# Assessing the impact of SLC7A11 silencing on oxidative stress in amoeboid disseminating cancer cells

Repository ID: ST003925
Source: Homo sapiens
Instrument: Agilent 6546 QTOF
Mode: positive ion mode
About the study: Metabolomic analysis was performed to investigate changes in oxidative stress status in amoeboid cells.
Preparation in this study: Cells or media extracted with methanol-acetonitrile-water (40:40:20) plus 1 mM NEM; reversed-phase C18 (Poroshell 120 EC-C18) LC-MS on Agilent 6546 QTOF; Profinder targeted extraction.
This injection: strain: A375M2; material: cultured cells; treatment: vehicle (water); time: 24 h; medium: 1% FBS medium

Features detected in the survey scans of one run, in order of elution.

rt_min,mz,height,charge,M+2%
18.14,914.518,1.2e4,1,-
18.14,539.243,1.2e4,1,-
18.14,429.185,8.7e3,-,-
18.14,935.445,6.0e3,1,-
18.14,431.227,5.9e3,-,-
18.14,897.491,5.6e3,1,-
18.16,525.228,2.5e4,1,-
18.18,520.248,1.7e4,1,-
18.18,113.059,9.3e3,-,-
18.19,448.252,2.9e4,1,-
18.19,526.289,9.9e3,-,-
18.19,520.271,7.5e3,1,-
18.19,494.321,7.5e3,1,-
18.19,225.111,5.7e3,-,-
18.21,451.170,3.5e4,1,-
18.21,413.215,2.4e4,1,-
18.21,341.194,7.7e3,-,-
18.21,395.205,5.4e3,-,-
18.23,319.129,9.2e3,-,-
18.24,303.155,3.1e4,1,-
18.24,495.217,2.7e4,1,-
18.24,490.262,8.4e3,-,-
18.24,209.152,7.3e3,-,-
18.24,856.491,5.6e3,-,-
18.28,579.268,8.1e3,-,-
18.29,343.001,7.7e3,-,-
18.31,337.103,2.9e4,1,-
18.31,327.006,2.4e4,1,74
18.31,116.052,9.3e3,-,-
18.31,149.059,6.7e3,-,-
18.31,388.376,6.0e3,-,-
18.33,119.085,2.5e4,1,-
18.33,699.931,8.8e3,-,-
18.33,355.084,6.7e3,-,-
18.33,523.212,6.2e3,-,-
18.33,869.507,5.4e3,1,-
18.34,839.284,2.9e4,1,23
18.34,502.291,1.4e4,1,-
18.34,167.069,1.3e4,-,-
18.34,524.272,1.1e4,-,-
18.34,729.385,5.7e3,1,-
18.36,323.157,1.9e4,-,-
18.36,818.354,7.2e3,1,-
18.36,719.960,7.2e3,-,-
18.38,446.236,1.1e4,1,-
18.38,285.093,6.6e3,-,-
18.39,599.234,8.5e3,-,-
18.39,661.272,8.0e3,-,-
18.39,874.042,6.3e3,-,-
18.39,322.345,6.2e3,-,-
18.41,205.158,2.0e4,-,-
18.41,577.008,5.9e3,-,-
18.41,747.437,5.9e3,-,-
18.43,829.528,1.5e4,-,-
18.43,407.165,1.4e4,1,-
18.43,673.207,1.0e4,-,-
18.43,793.240,5.5e3,-,-
18.44,526.288,6.1e3,-,-
18.44,898.046,5.6e3,2,-
18.46,854.019,1.1e4,-,-
18.46,321.142,7.6e3,-,-
18.46,606.359,5.4e3,3,-
18.48,830.027,1.0e4,-,-
18.48,856.496,8.8e3,2,-
18.48,367.189,8.3e3,-,-
18.48,389.170,7.4e3,-,-
18.48,270.314,5.8e3,-,-
18.48,591.685,5.7e3,3,-
18.48,634.396,5.5e3,-,-
18.49,312.361,3.0e4,1,-
18.49,365.192,1.2e4,-,-
18.49,851.540,1.2e4,-,-
18.49,874.054,6.9e3,-,-
18.51,854.017,1.2e4,1,-
18.51,810.995,1.0e4,-,-
18.51,876.029,7.4e3,2,-
18.51,373.366,7.1e3,-,-
18.51,423.197,6.4e3,-,-
18.53,834.482,1.3e4,-,-
18.53,648.403,5.7e3,-,-
18.54,832.005,1.7e4,2,-
18.54,309.277,9.9e3,-,-
18.54,786.504,9.9e3,-,-
18.54,209.152,8.5e3,-,-
18.54,873.553,8.1e3,-,-
18.54,400.340,7.9e3,-,-
18.54,604.706,6.1e3,-,-
18.54,653.358,5.5e3,-,-
18.56,372.364,2.5e4,-,-
18.56,788.481,2.2e4,-,-
18.56,381.180,1.7e4,-,-
18.56,744.956,1.1e4,-,-
18.56,359.198,1.0e4,-,-
18.56,852.041,9.7e3,2,-
18.56,854.519,9.6e3,2,-
18.58,809.992,2.1e4,2,-
18.58,834.984,1.1e4,2,-
18.58,590.033,6.4e3,3,-
18.59,765.966,2.9e4,1,-
18.59,812.469,1.6e4,1,-
18.59,372.346,1.3e4,-,-
18.59,431.239,9.2e3,-,-
18.59,755.419,5.5e3,-,-
18.61,763.990,1.9e4,-,-
18.61,807.514,1.7e4,2,-
18.61,251.236,1.5e4,1,-
18.61,788.981,1.2e4,-,-
18.61,575.356,6.1e3,3,-
18.63,604.377,1.9e4,1,-
18.63,609.332,1.8e4,1,-
18.63,227.199,1.4e4,-,-
18.63,830.029,1.3e4,2,-
18.63,502.290,9.6e3,-,-
18.63,282.278,9.5e3,-,-
18.63,833.007,8.3e3,-,-
18.63,524.272,7.6e3,-,-
18.63,776.429,7.4e3,-,-
18.64,766.467,2.4e4,2,-
18.64,812.971,1.3e4,2,-
18.64,340.186,6.0e3,-,-
18.64,416.272,5.7e3,-,-
18.66,785.501,2.2e4,2,-
18.66,698.456,6.4e3,2,-
18.66,525.284,5.6e3,-,-
18.66,747.931,5.5e3,-,-
18.66,495.217,5.4e3,-,-
18.68,743.953,2.7e4,2,-
18.68,787.979,2.6e4,-,-
18.68,763.488,2.4e4,1,-
18.68,746.430,2.3e4,2,-
18.68,790.456,2.1e4,2,-
18.68,186.221,1.9e4,-,-
18.68,702.906,1.4e4,2,-
18.68,754.417,6.8e3,-,-
18.69,430.241,2.3e4,-,-
18.69,719.462,2.3e4,2,-
18.69,226.950,1.1e4,-,-
18.69,353.134,1.1e4,-,-
18.69,819.512,8.5e3,-,-
18.69,732.558,6.7e3,-,-
18.71,943.662,2.9e4,-,-
18.71,724.418,2.4e4,2,-
18.71,741.475,2.4e4,2,-
18.71,768.443,2.3e4,2,-
18.71,747.433,1.2e4,-,-
18.71,1332.839,7.3e3,-,-
18.71,599.235,6.9e3,-,-
18.71,528.305,6.4e3,-,-
18.71,304.310,5.8e3,-,-
18.73,721.940,2.8e4,2,-
18.73,677.914,1.7e4,1,-
18.73,680.391,1.7e4,2,-
18.73,359.239,9.2e3,-,-
18.73,354.283,8.0e3,-,-
18.73,636.867,6.4e3,-,-
18.73,734.520,5.7e3,-,-
18.73,745.457,5.6e3,-,-
18.74,928.670,1.7e4,-,-
18.74,675.436,1.5e4,1,-
18.74,697.950,1.3e4,-,-
18.74,633.888,1.2e4,-,-
18.74,769.446,1.0e4,2,-
18.74,791.459,8.7e3,-,-
18.74,631.912,6.6e3,-,-
18.74,834.993,5.6e3,-,-
18.74,820.516,5.5e3,-,-
18.76,209.152,3.3e4,1,-
18.76,572.450,1.7e4,1,-
18.76,710.392,6.8e3,-,-
18.76,754.919,5.8e3,-,-
18.78,944.665,1.9e4,1,16
18.78,700.428,1.7e4,2,-
18.78,678.416,1.4e4,2,-
18.78,655.901,1.3e4,2,-
18.78,1288.813,7.2e3,1,-
18.78,767.472,5.5e3,-,-
18.79,927.667,2.6e4,-,-
18.79,702.405,2.1e4,-,-
18.79,205.158,1.9e4,1,-
18.79,658.379,1.1e4,2,-
18.79,653.423,9.7e3,2,-
18.79,690.496,7.1e3,-,-
18.79,611.874,5.6e3,2,-
18.81,527.253,2.5e4,1,-
18.81,322.178,1.3e4,-,-
18.81,742.478,9.2e3,-,-
18.81,725.420,9.0e3,-,-
18.81,732.405,6.4e3,2,-
18.81,1376.861,6.1e3,1,-
18.83,549.235,2.9e4,1,-
18.83,416.371,2.5e4,1,-
18.83,699.927,2.3e4,-,-
18.83,675.937,1.1e4,-,-
18.83,104.106,8.5e3,-,-
18.83,929.671,6.8e3,-,-
18.83,387.269,6.1e3,-,-
18.83,634.390,5.9e3,2,-
18.83,1333.840,5.4e3,-,-
18.84,697.449,1.7e4,1,-
18.84,436.340,1.2e4,1,-
18.84,1381.816,6.3e3,1,-
18.84,544.337,6.3e3,-,-
18.84,333.313,5.9e3,-,-
18.86,415.270,3.4e4,-,-
18.86,646.470,8.7e3,1,-
18.86,703.410,8.4e3,-,-
18.86,659.382,5.6e3,-,-
18.88,636.371,7.6e3,-,-
18.88,381.144,7.5e3,-,-
18.88,631.409,7.3e3,-,-
18.88,798.584,7.1e3,1,-
18.88,341.152,6.7e3,-,-
18.89,343.131,1.3e4,-,-
18.89,773.399,1.2e4,-,-
18.89,383.124,9.8e3,-,-
18.91,121.028,2.9e4,-,-
18.91,222.147,2.7e4,1,-
18.91,602.444,1.2e4,1,-
18.91,166.085,9.1e3,-,-
18.91,1337.793,7.2e3,1,38
18.91,895.511,7.1e3,1,-
18.91,609.395,6.4e3,-,-
18.93,301.139,1.7e4,-,-
18.93,381.087,1.5e4,-,-
18.93,393.289,1.2e4,-,-
18.93,105.043,9.5e3,-,-
18.93,755.388,9.3e3,1,-
18.93,121.039,7.9e3,-,-
18.93,193.100,6.6e3,-,-
18.93,115.053,6.2e3,-,-
18.93,1245.788,5.7e3,1,-
18.94,367.128,1.7e4,-,-
18.94,1249.741,8.9e3,1,-
18.94,1161.690,8.4e3,1,-
18.94,757.402,6.5e3,1,-
18.94,614.352,6.0e3,-,-
18.94,397.138,5.9e3,-,-
18.96,805.546,1.9e4,1,16
18.96,385.377,1.2e4,-,-
18.96,1293.768,7.8e3,1,-
18.96,1200.761,7.5e3,1,-
18.98,413.192,2.8e4,1,-
18.98,558.418,1.3e4,1,-
18.98,1205.715,7.6e3,1,-
18.98,1244.786,7.4e3,-,-
18.98,391.209,6.3e3,-,-
18.98,113.132,5.4e3,-,-
18.99,547.248,9.0e3,-,-
18.99,681.396,6.0e3,-,-
19.01,761.390,1.2e4,1,-
19.01,806.565,6.5e3,-,-
19.03,325.199,3.4e4,1,-
19.03,347.181,3.1e4,1,-
19.03,269.137,1.7e4,-,-
19.03,514.392,1.7e4,-,-
19.03,209.116,1.3e4,-,-
19.03,237.111,1.2e4,-,-
19.03,519.347,6.3e3,1,-
19.06,504.278,2.4e4,1,-
19.06,456.233,1.5e4,-,-
19.06,1156.733,7.1e3,-,-
19.06,1156.746,5.6e3,-,-
19.08,149.030,2.6e4,-,-
19.08,435.169,1.9e4,1,-
19.08,293.173,6.7e3,-,-
19.09,470.366,1.8e4,1,-
19.09,265.178,9.7e3,-,-
19.09,475.323,8.7e3,1,-
19.09,570.382,5.7e3,-,-
19.09,457.152,5.5e3,-,-
19.11,576.463,1.5e4,-,-
19.11,225.147,1.3e4,-,-
19.13,426.340,2.3e4,1,-
19.14,431.296,1.9e4,1,-
19.14,327.076,1.3e4,-,-
19.14,369.382,1.2e4,-,-
19.14,604.494,5.6e3,-,-
19.16,556.455,2.1e4,1,-
19.16,200.200,8.5e3,-,-
19.18,382.315,3.1e4,1,-
19.18,365.288,2.2e4,1,-
19.18,577.465,6.3e3,-,-
19.19,299.218,2.4e4,1,-
19.19,207.116,9.4e3,-,-
19.19,255.192,8.3e3,-,-
19.19,493.014,6.7e3,-,-
19.19,421.253,6.6e3,-,-
19.19,151.096,6.5e3,-,-
19.21,338.288,1.3e4,-,-
19.21,277.236,1.1e4,-,-
19.23,388.359,8.3e3,1,-
19.24,324.194,1.4e4,-,-
19.26,429.375,5.4e3,-,-
19.28,221.116,1.5e4,-,-
19.29,405.165,6.7e3,-,-
19.31,400.377,2.0e4,1,-
19.31,465.243,1.3e4,-,-
19.31,600.479,1.3e4,1,-
19.31,659.021,8.8e3,-,-
19.31,297.241,7.6e3,-,-
19.31,211.962,7.6e3,-,-
19.31,460.288,6.0e3,-,-
19.31,353.192,5.7e3,-,-
19.33,116.052,3.2e4,-,-
19.33,362.972,2.5e4,1,-
19.33,843.371,5.5e3,-,-
19.34,636.357,1.3e4,1,-
19.34,641.311,1.2e4,1,-
19.34,843.362,7.8e3,1,-
19.34,409.217,7.1e3,-,-
19.34,497.219,6.5e3,-,-
19.34,475.238,6.4e3,-,-
19.36,451.228,2.4e4,1,-
19.36,446.272,1.1e4,1,-
19.36,326.390,8.2e3,-,-
19.38,327.380,1.7e4,-,-
19.38,584.471,1.2e4,-,-
19.38,735.441,9.7e3,-,-
19.39,391.404,5.8e3,-,-
19.41,155.046,1.0e4,-,-
19.41,105.033,6.9e3,-,-
19.41,305.173,6.5e3,-,-
19.41,241.120,6.4e3,-,-
19.43,267.171,3.3e4,1,-
19.43,211.108,2.0e4,-,-
19.43,327.155,2.0e4,1,94
19.43,741.409,2.0e4,1,-
19.43,444.403,1.7e4,1,-
19.43,865.537,9.5e3,1,-
19.43,881.531,9.1e3,1,-
19.43,131.049,8.5e3,-,-
19.43,103.054,6.9e3,-,-
19.44,768.552,7.6e3,-,-
19.44,211.168,6.5e3,-,-
19.46,321.239,7.7e3,-,-
19.48,219.173,2.5e4,1,-
19.48,392.287,7.9e3,-,-
19.48,143.085,6.7e3,-,-
19.49,291.192,8.2e3,-,-
19.49,199.110,5.8e3,-,-
19.51,435.197,8.1e3,-,-
19.51,790.589,5.9e3,-,-
19.51,570.464,5.8e3,-,-
19.54,388.383,3.6e4,-,-
19.54,389.392,9.5e3,-,-
19.54,497.421,5.6e3,-,-
19.56,419.202,1.0e4,-,-
19.56,1086.786,6.9e3,-,-
19.58,433.176,7.1e3,-,-
19.58,405.418,6.1e3,-,-
19.58,667.602,6.1e3,-,-
19.59,249.183,3.1e4,1,-
19.59,584.484,2.9e4,1,-
19.59,493.238,1.4e4,-,-
19.59,189.126,9.3e3,-,-
19.59,401.285,6.6e3,-,-
19.59,488.284,6.5e3,-,-
19.59,1070.789,6.4e3,-,-
19.61,567.274,1.9e4,1,-
19.61,562.319,1.6e4,1,-
19.61,354.342,7.5e3,-,-
19.61,365.134,6.5e3,-,-
19.61,1053.796,6.4e3,-,-
19.63,330.262,2.0e4,-,-
19.63,270.242,1.6e4,-,-
19.63,882.641,7.9e3,1,-
19.64,318.239,1.0e4,-,-
19.64,270.278,6.1e3,-,-
19.66,465.244,3.4e4,1,-
19.66,460.287,6.8e3,-,-
19.66,458.418,6.4e3,-,-
19.68,570.381,1.0e4,1,-
19.68,577.201,6.6e3,-,-
19.68,419.181,5.8e3,-,-
19.69,235.132,2.1e4,-,-
19.69,133.100,1.8e4,-,-
19.69,165.054,1.6e4,-,-
19.69,137.059,8.6e3,-,-
19.69,115.054,8.3e3,-,-
19.69,295.222,6.2e3,-,-
19.69,259.168,5.9e3,-,-
19.71,315.134,3.1e4,1,-
19.71,175.111,2.6e4,1,-
19.71,575.332,2.0e4,1,-
19.71,105.069,1.4e4,-,-
19.71,435.197,1.4e4,-,-
19.71,219.137,9.8e3,-,-
19.71,322.236,9.2e3,-,-
19.71,587.483,9.1e3,-,-
19.71,146.072,8.8e3,-,-
19.71,117.069,8.8e3,-,-
19.71,460.412,8.1e3,-,-
19.71,121.064,7.0e3,-,-
19.71,193.121,7.0e3,-,-
19.71,588.486,6.4e3,-,-
19.73,483.413,3.5e4,1,-
19.73,505.395,7.7e3,-,-
19.73,836.591,6.2e3,-,-
19.73,419.434,5.5e3,-,-
19.74,607.240,2.0e4,1,-
